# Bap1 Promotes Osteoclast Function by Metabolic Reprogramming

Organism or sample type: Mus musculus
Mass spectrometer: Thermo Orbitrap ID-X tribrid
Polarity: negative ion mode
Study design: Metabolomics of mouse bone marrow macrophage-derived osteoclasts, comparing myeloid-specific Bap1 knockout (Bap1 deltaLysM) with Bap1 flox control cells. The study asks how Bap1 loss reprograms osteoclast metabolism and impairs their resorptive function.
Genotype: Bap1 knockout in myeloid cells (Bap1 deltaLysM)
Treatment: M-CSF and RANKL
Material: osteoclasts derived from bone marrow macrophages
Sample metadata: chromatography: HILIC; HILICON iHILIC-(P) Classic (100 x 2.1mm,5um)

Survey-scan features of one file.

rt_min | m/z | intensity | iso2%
0.18 | 91.022 | 1.3e5 | 2
0.18 | 98.025 | 4.3e4 | -
0.21 | 94.981 | 6.9e5 | -
0.21 | 166.054 | 9.8e4 | -
0.21 | 112.985 | 7.6e4 | -
0.21 | 155.002 | 6.1e4 | -
0.21 | 130.931 | 5.8e4 | -
0.25 | 94.981 | 7.7e5 | -
0.25 | 114.936 | 7.3e4 | -
0.28 | 255.233 | 2.2e5 | -
0.28 | 91.022 | 1.3e5 | 3
0.31 | 94.981 | 7.2e5 | -
0.31 | 91.022 | 1.4e5 | -
0.31 | 155.002 | 5.7e4 | -
0.34 | 76.970 | 3.9e4 | -
0.37 | 94.981 | 7.1e5 | -
0.40 | 91.022 | 1.1e5 | -
0.44 | 94.981 | 7.4e5 | -
0.50 | 94.981 | 6.8e5 | -
0.72 | 116.928 | 1.3e5 | -
0.72 | 194.906 | 1.3e5 | -
0.75 | 166.054 | 9.4e4 | -
0.79 | 255.233 | 3.2e5 | -
0.79 | 273.127 | 1.9e5 | -
0.82 | 112.052 | 4.6e4 | -
0.84 | 311.169 | 3.3e6 | 3
0.84 | 325.184 | 3.1e6 | 3
0.84 | 298.943 | 2.9e6 | 4
0.84 | 265.148 | 2.4e6 | 3
0.84 | 339.200 | 1.7e6 | 4
0.84 | 297.153 | 1.0e6 | -
0.84 | 321.174 | 6.4e5 | -
0.84 | 328.231 | 3.1e5 | -
0.84 | 473.283 | 3.1e5 | -
0.84 | 212.979 | 3.0e5 | -
0.84 | 819.521 | 2.5e5 | 44
0.84 | 773.537 | 2.2e5 | -
0.84 | 248.080 | 2.0e5 | -
0.84 | 819.511 | 1.8e5 | -
0.84 | 773.528 | 1.7e5 | -
0.84 | 354.247 | 1.4e5 | -
0.84 | 747.520 | 1.4e5 | -
0.84 | 465.305 | 1.1e5 | -
0.84 | 168.989 | 1.0e5 | -
0.84 | 820.514 | 9.1e4 | -
0.84 | 435.958 | 7.8e4 | -
0.84 | 356.263 | 7.5e4 | -
0.84 | 279.164 | 7.2e4 | -
0.84 | 388.252 | 6.6e4 | -
0.84 | 274.048 | 6.3e4 | -
0.84 | 822.541 | 5.6e4 | -
0.84 | 795.521 | 5.6e4 | -
0.84 | 771.521 | 5.4e4 | -
0.84 | 843.513 | 4.9e4 | -
0.84 | 795.512 | 4.8e4 | -
0.84 | 817.496 | 4.5e4 | -
0.84 | 417.769 | 4.0e4 | -
0.87 | 293.176 | 1.2e6 | -
0.87 | 303.233 | 7.2e5 | -
0.87 | 836.541 | 7.1e5 | 19
0.87 | 94.981 | 6.8e5 | -
0.87 | 885.551 | 6.8e5 | 20
0.87 | 834.531 | 5.5e5 | -
0.87 | 269.249 | 5.0e5 | -
0.87 | 327.233 | 4.5e5 | -
0.87 | 329.248 | 3.2e5 | -
0.87 | 786.531 | 3.1e5 | -
0.87 | 811.534 | 3.0e5 | -
0.87 | 365.342 | 3.0e5 | -
0.87 | 509.289 | 2.8e5 | -
0.87 | 279.233 | 2.3e5 | -
0.87 | 857.520 | 2.2e5 | 27
0.87 | 255.225 | 2.1e5 | -
0.87 | 760.515 | 2.1e5 | -
0.87 | 297.243 | 1.9e5 | -
0.87 | 298.239 | 1.9e5 | -
0.87 | 311.295 | 1.8e5 | -
0.87 | 339.326 | 1.7e5 | -
0.87 | 162.982 | 1.6e5 | -
0.87 | 555.272 | 1.6e5 | -
0.87 | 305.179 | 1.5e5 | -
0.87 | 808.515 | 1.5e5 | -
0.87 | 236.106 | 1.4e5 | -
0.87 | 326.270 | 1.3e5 | -
0.87 | 239.129 | 1.2e5 | -
0.87 | 271.228 | 1.1e5 | -
0.87 | 283.276 | 1.1e5 | -
0.87 | 787.529 | 1.0e5 | -
0.87 | 195.139 | 1.0e5 | -
0.87 | 221.155 | 1.0e5 | -
0.87 | 301.217 | 9.9e4 | -
0.87 | 865.506 | 9.7e4 | -
0.87 | 367.358 | 9.4e4 | -
0.87 | 90.010 | 9.4e4 | -
0.87 | 299.259 | 8.8e4 | -
0.87 | 867.522 | 8.1e4 | 43
0.87 | 861.553 | 7.1e4 | -
0.87 | 557.289 | 6.9e4 | -
0.87 | 809.513 | 6.7e4 | -
0.87 | 483.273 | 6.7e4 | -
